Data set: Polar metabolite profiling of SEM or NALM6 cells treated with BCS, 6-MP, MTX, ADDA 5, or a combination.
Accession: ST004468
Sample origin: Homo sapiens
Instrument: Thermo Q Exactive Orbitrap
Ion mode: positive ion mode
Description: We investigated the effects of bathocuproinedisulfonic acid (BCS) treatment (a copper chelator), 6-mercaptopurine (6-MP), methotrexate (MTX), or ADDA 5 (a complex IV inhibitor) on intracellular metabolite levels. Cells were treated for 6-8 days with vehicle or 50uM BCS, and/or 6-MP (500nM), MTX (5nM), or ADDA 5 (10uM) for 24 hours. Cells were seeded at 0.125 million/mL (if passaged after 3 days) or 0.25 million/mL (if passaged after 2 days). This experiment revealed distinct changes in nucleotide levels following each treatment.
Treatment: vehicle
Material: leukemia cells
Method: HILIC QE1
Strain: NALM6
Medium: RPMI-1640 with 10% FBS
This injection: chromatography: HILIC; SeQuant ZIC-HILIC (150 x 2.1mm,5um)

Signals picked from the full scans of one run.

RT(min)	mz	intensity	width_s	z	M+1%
1.98	796.618	3.3e6	11	1	51
1.98	766.572	3.1e6	11	1	45
1.98	756.553	2.9e6	13	1	48
1.98	830.568	2.8e6	13	1	47
1.98	780.553	2.6e6	13	1	51
1.98	770.602	2.6e6	11	1	41
1.98	84.509	2.4e6	10	-	-
1.98	772.583	2.3e6	11	1	56
1.98	724.526	2.3e6	18	1	46
1.98	836.614	2.3e6	11	1	40
1.98	716.557	2.2e6	11	1	49
1.98	792.588	2.2e6	11	1	51
1.98	774.598	2.1e6	11	1	44
1.98	856.583	2.0e6	13	1	63
1.98	184.073	1.8e6	24	-	-
1.98	744.552	1.8e6	14	1	45
1.98	84.507	1.7e6	13	-	-
1.98	752.558	1.7e6	21	1	44
1.98	772.619	1.5e6	14	1	50
1.98	384.771	1.4e6	10	2	47
1.98	718.537	1.4e6	13	1	45
1.98	858.598	1.2e6	14	1	58
1.98	81.394	1.2e6	13	-	-
1.98	87.399	1.1e6	11	-	-
1.98	84.620	1.1e6	11	-	-
1.98	748.525	1.1e6	16	-	-
1.98	740.521	1.1e6	14	1	39
1.98	774.635	1.0e6	11	1	50
1.98	838.629	8.6e5	11	1	39
1.98	704.522	8.2e5	11	1	50
1.98	81.393	8.1e5	11	-	-
2.01	311.185	7.8e6	10	1	18
2.01	442.037	4.2e6	11	1	19
2.01	474.009	4.1e6	11	1	17
2.01	446.992	1.7e6	11	1	22
2.01	356.242	1.0e6	10	-	-
2.01	399.250	9.5e5	10	-	-
2.01	392.254	8.6e5	10	1	33
2.03	393.285	2.4e7	11	1	23
2.03	376.259	1.5e7	10	1	22
2.03	703.574	1.3e7	13	1	45
2.03	449.348	1.2e7	11	1	26
2.03	434.312	6.1e6	13	1	23
2.03	421.317	5.4e6	11	1	22
2.03	701.557	2.7e6	14	1	28
2.03	239.127	1.8e6	10	-	-
2.03	470.068	1.3e6	10	1	21
2.03	123.079	1.2e6	6	-	-
2.03	870.995	9.4e5	11	1	40
2.03	813.681	8.9e5	13	1	53
2.06	149.059	7.8e6	11	1	9
2.06	264.078	3.9e6	11	1	12
2.06	171.138	2.2e6	14	1	8
2.06	315.122	1.6e6	11	-	-
2.06	149.023	1.5e6	79	-	-
2.06	329.005	1.1e6	10	-	-
2.06	327.007	1.1e6	10	-	-
2.06	502.292	1.1e6	11	1	21
2.11	335.105	8.3e6	10	1	18
2.11	160.042	7.5e6	10	1	7
2.11	176.070	4.0e6	10	1	12
2.11	380.163	3.2e6	10	1	20
2.11	357.087	1.7e6	8	-	-
2.11	393.159	9.7e5	10	-	-
2.14	226.180	2.4e7	10	1	14
2.14	244.190	1.2e7	8	1	15
2.14	74.096	4.3e6	19	1	6
2.14	524.371	4.2e6	16	1	36
2.14	459.067	4.0e6	11	1	24
2.14	228.195	3.8e6	13	-	-
2.14	496.339	3.3e6	13	1	25
2.14	380.036	2.7e6	11	1	14
2.14	522.355	2.3e6	14	1	33
2.14	289.248	2.0e6	6	-	-
2.14	309.227	1.9e6	8	-	-
2.14	198.185	1.9e6	11	-	-
2.14	403.124	1.8e6	10	-	-
2.14	243.182	1.6e6	14	-	-
2.14	266.172	1.5e6	6	-	-
2.14	163.075	1.4e6	16	-	-
2.14	180.174	1.4e6	10	-	-
2.14	302.243	1.3e6	6	-	-
2.14	360.180	1.2e6	11	1	22
2.14	544.339	1.2e6	14	1	30
2.14	332.149	1.1e6	11	-	-
2.14	309.126	1.0e6	8	-	-
2.14	250.062	9.1e5	10	-	-
2.14	318.054	8.9e5	8	-	-
2.14	118.065	8.8e5	18	-	-
2.14	209.153	8.5e5	11	-	-
2.19	212.164	3.3e6	8	1	13
2.19	125.084	2.2e6	6	-	-
2.19	124.082	2.0e6	13	-	-
2.19	124.082	1.5e6	6	-	-
2.19	124.091	1.2e6	16	-	-
2.22	348.064	1.7e7	11	1	17
2.22	251.185	4.1e6	8	1	10
2.22	230.175	1.4e6	10	-	-
2.22	460.203	1.1e6	81	-	-
2.22	431.102	1.0e6	11	1	19
2.22	476.306	8.5e5	6	-	-
2.25	198.149	1.7e6	6	-	-
2.25	388.254	1.6e6	8	-	-
2.25	237.169	1.3e6	6	-	-
2.25	405.140	1.1e6	10	1	17
2.25	445.052	1.0e6	8	-	-
2.25	432.280	1.0e6	8	-	-
2.25	368.036	1.0e6	8	-	-
2.25	216.195	9.9e5	6	-	-
2.27	336.064	1.1e7	14	1	15
2.27	432.086	8.6e6	6	1	22
2.27	398.047	5.2e6	6	1	19
2.27	460.081	4.9e6	6	1	20
2.27	447.096	3.7e6	8	1	21
2.27	344.227	2.3e6	6	-	-
2.27	350.080	2.0e6	6	1	20
2.27	222.031	1.9e6	6	-	-
2.27	338.098	1.7e6	6	-	-
2.27	431.036	1.3e6	19	-	-
2.27	528.180	8.8e5	10	-	-
2.27	219.057	8.1e5	8	-	-
2.30	123.079	2.4e6	5	-	-
2.30	85.040	1.3e6	8	-	-
2.30	124.093	9.2e5	16	-	-
2.30	82.052	8.2e5	6	-	-
2.33	124.087	2.6e8	6	1	6
2.33	98.071	1.1e7	8	-	-
2.33	99.079	1.8e6	8	-	-
2.33	83.060	1.6e6	92	-	-
2.33	111.066	9.6e5	8	-	-
2.33	179.092	7.9e5	6	-	-
2.35	289.066	2.1e6	14	1	8
2.35	273.071	1.1e6	13	-	-
2.35	311.048	8.8e5	13	-	-
2.43	239.066	1.4e8	19	1	11
2.43	195.076	1.2e7	19	1	10
2.43	325.102	7.0e6	11	1	17
2.43	238.082	5.4e6	11	1	10
2.43	279.097	2.3e6	13	1	19
2.43	177.066	2.1e6	18	-	-
2.43	133.076	1.9e6	19	1	11
2.43	151.086	1.7e6	13	-	-
2.43	323.087	1.6e6	14	-	-
2.43	241.081	1.6e6	16	-	-
2.43	212.095	1.6e6	18	-	-
2.43	832.584	1.5e6	14	-	-
2.43	347.085	1.3e6	11	-	-
2.43	283.030	1.3e6	19	-	-
2.43	248.102	9.7e5	19	-	-
2.43	240.063	9.6e5	14	-	-
2.43	211.045	8.1e5	18	-	-
2.46	124.063	1.6e6	11	-	-
2.51	366.075	3.2e7	14	1	17
2.51	192.159	8.2e6	11	1	10
2.51	195.122	6.3e6	11	1	9
2.51	250.118	5.2e6	13	1	11
2.51	294.054	4.9e6	14	1	9
2.51	269.099	4.8e6	51	1	18
2.51	388.057	3.4e6	16	1	17
2.51	74.096	2.8e6	16	-	-
2.54	137.071	1.3e7	11	1	7
2.54	355.113	3.4e6	18	1	15
2.54	377.095	1.4e6	18	1	19
2.59	167.074	1.4e6	16	-	-
2.62	167.081	2.0e8	14	1	9
2.62	149.071	2.1e7	16	1	9
2.62	121.076	1.1e7	13	1	8
2.62	136.063	2.3e6	13	1	9
2.62	341.141	2.0e6	11	1	16
2.62	114.091	1.9e6	16	-	-
2.62	190.097	1.8e6	14	1	10
2.62	168.078	1.4e6	14	-	-
2.62	120.068	1.3e6	16	-	-
2.62	217.082	1.2e6	13	-	-
2.65	124.090	1.6e6	16	-	-
2.70	212.055	2.1e6	26	-	-
2.70	417.020	1.9e6	16	1	22
2.70	124.082	1.5e6	14	-	-
2.70	85.076	1.0e6	11	-	-
2.73	169.097	5.9e6	14	1	9
2.73	197.092	4.5e6	18	1	10
2.73	251.102	3.7e6	13	1	15
2.73	151.096	3.2e6	11	1	8
2.73	74.096	3.1e6	24	-	-
2.73	280.136	2.9e6	27	-	-
2.73	340.113	2.6e6	46	1	16
2.73	125.071	2.2e6	14	-	-
2.73	227.066	2.2e6	24	1	9
2.73	296.131	2.1e6	51	-	-
2.73	355.005	1.9e6	14	1	13
2.73	396.086	1.9e6	18	1	18
2.73	266.113	1.8e6	14	1	12
2.73	547.058	1.7e6	18	1	26
2.73	102.128	1.3e6	18	-	-
2.73	460.203	1.2e6	35	1	34
2.73	524.097	8.9e5	13	-	-
2.78	99.079	1.8e6	22	-	-
2.78	100.063	1.7e6	14	-	-
2.81	298.096	4.6e6	14	1	12
2.83	124.063	1.8e6	13	1	8
